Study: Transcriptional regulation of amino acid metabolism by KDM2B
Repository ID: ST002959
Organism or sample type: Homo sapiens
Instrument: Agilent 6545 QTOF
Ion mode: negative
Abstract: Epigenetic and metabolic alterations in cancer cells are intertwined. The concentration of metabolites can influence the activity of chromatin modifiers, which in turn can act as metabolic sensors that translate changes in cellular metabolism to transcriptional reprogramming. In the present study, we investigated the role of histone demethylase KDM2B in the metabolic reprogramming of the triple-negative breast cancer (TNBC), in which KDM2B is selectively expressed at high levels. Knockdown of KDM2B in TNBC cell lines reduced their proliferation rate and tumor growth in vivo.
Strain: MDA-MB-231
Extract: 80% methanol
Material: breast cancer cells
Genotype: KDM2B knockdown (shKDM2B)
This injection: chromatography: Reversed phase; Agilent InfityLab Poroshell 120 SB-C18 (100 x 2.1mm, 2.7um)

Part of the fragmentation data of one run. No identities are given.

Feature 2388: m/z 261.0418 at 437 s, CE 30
<pre>
129.020 27
130.017 100
131.012 63
217.033 17
218.031 27
219.028 4
243.031 9
244.026 9
261.043 9
</pre>

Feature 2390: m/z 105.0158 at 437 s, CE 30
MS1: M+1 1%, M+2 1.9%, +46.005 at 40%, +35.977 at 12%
<pre>
54.888 66
72.052 100
</pre>

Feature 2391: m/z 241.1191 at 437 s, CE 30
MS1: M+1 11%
<pre>
82.028 4
112.040 4
130.087 7
137.000 4
141.103 6
157.007 11
197.129 100
198.133 7
220.983 4
241.120 81
</pre>

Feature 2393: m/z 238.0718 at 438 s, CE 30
<pre>
59.013 14
70.895 4
71.012 3
89.023 22
91.038 100
120.044 52
</pre>

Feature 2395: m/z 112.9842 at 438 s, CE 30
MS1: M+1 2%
<pre>
68.994 100
112.985 3
</pre>

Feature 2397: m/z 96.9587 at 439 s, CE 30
<pre>
78.957 65
79.956 5
96.958 100
</pre>

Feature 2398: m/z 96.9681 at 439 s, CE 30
<pre>
78.957 100
79.955 6
</pre>

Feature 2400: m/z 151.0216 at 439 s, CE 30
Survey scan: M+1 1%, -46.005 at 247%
<pre>
58.073 8
76.067 8
104.020 13
105.016 100
122.951 8
130.992 21
136.016 16
</pre>

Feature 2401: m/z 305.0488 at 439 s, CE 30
<pre>
130.017 12
131.012 9
165.853 5
173.027 41
174.024 100
175.019 39
198.144 6
202.993 6
220.983 8
243.031 8
244.026 10
261.044 13
262.039 12
286.046 8
287.040 58
288.033 30
</pre>

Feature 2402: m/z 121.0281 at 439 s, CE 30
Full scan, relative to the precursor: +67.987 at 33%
<pre>
57.036 5
58.071 6
72.927 8
121.028 100
</pre>

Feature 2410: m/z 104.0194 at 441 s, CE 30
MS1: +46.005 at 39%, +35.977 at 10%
<pre>
61.198 88
62.642 86
70.181 100
72.079 91
72.992 86
85.303 97
91.160 97
96.253 81
</pre>

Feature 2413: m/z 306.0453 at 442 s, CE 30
<pre>
130.086 24
131.012 23
173.027 11
174.024 86
175.019 100
182.986 6
183.150 6
209.128 5
218.031 7
219.027 6
227.141 29
231.990 6
243.031 6
244.029 10
245.023 7
253.924 5
262.039 24
263.035 10
287.040 23
288.034 71
289.030 23
306.043 5
</pre>

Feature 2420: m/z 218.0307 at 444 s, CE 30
<pre>
72.992 1
86.008 2
87.005 6
112.984 2
130.015 1
131.012 2
135.006 1
170.986 1
172.027 1
173.025 2
189.019 1
198.982 1
200.019 2
201.016 1
218.031 100
</pre>

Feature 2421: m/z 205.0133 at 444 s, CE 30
<pre>
130.016 12
131.012 23
158.011 40
159.008 100
164.996 3
175.019 5
</pre>

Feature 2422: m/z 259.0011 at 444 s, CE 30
<pre>
59.012 9
73.028 8
87.007 9
128.023 17
129.020 100
130.017 66
146.165 6
146.937 6
151.018 7
154.991 46
174.997 76
176.001 7
195.004 21
198.982 6
216.039 30
217.036 21
241.038 7
242.035 8
</pre>

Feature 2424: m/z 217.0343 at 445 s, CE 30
<pre>
57.975 1
65.086 1
68.994 1
70.088 1
71.101 2
86.008 5
87.005 5
112.984 1
130.017 2
153.016 1
157.049 1
172.027 2
199.025 3
200.019 4
217.033 100
</pre>

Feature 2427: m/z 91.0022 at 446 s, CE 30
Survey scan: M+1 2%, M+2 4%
<pre>
52.711 100
55.164 79
</pre>

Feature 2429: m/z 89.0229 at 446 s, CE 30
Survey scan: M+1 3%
<pre>
59.012 3
71.013 4
78.886 3
89.023 100
</pre>

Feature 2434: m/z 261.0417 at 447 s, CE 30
<pre>
129.020 25
130.017 100
131.012 60
217.036 18
218.031 24
219.026 3
243.031 11
244.029 8
261.043 9
</pre>

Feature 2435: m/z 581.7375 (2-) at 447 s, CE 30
<pre>
87.055 21
96.007 24
153.030 17
165.102 12
166.087 11
171.041 12
180.065 52
183.112 12
209.094 100
210.095 9
227.102 13
277.085 13
297.156 27
328.619 12
380.159 54
469.202 25
477.179 35
487.220 14
549.912 62
658.249 77
659.246 14
812.293 11
</pre>

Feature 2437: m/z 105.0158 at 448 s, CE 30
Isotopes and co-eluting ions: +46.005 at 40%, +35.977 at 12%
<pre>
51.690 41
57.922 55
63.783 42
67.345 41
72.053 100
74.773 41
79.050 40
79.820 44
91.259 42
</pre>

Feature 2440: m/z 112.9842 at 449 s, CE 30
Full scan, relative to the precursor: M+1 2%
<pre>
68.994 100
112.984 4
</pre>

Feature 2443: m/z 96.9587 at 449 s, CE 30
<pre>
78.957 66
79.955 5
96.958 100
</pre>

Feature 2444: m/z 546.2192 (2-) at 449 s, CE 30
<pre>
77.716 14
78.718 17
87.188 14
96.007 25
118.040 14
119.236 13
144.246 15
153.030 36
166.290 14
178.146 14
180.065 98
183.025 19
208.108 52
209.093 86
226.119 83
244.131 29
380.158 87
398.169 22
477.178 38
658.249 100
659.246 25
1000.865 17
</pre>

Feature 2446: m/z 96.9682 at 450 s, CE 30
<pre>
78.957 100
79.956 7
</pre>

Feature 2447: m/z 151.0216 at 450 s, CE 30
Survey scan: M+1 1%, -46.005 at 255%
<pre>
51.042 7
87.997 10
104.020 11
105.016 100
122.951 16
130.992 31
</pre>

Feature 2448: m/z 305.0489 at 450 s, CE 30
<pre>
130.017 17
131.012 14
154.992 6
173.027 44
174.024 100
175.019 34
179.857 6
220.983 8
243.031 11
244.026 10
261.044 12
262.039 19
285.053 6
286.041 11
287.038 42
288.031 35
</pre>

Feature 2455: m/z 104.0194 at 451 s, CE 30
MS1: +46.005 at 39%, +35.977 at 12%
<pre>
55.282 64
56.269 58
60.195 57
72.079 100
75.076 71
85.909 71
</pre>

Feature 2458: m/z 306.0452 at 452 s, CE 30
<pre>
62.986 5
130.017 9
131.012 19
143.045 7
173.027 13
174.022 82
175.019 100
220.983 6
243.031 9
244.026 13
245.023 8
262.039 18
287.040 17
288.034 62
289.029 21
</pre>

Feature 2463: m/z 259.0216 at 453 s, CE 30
<pre>
112.022 8
117.979 3
123.055 13
128.023 7
129.020 51
130.015 34
131.012 5
146.937 4
153.048 10
154.992 23
169.043 25
170.048 3
174.997 40
181.043 100
182.048 6
195.004 12
213.034 3
216.039 15
217.033 7
242.035 6
259.023 12
</pre>
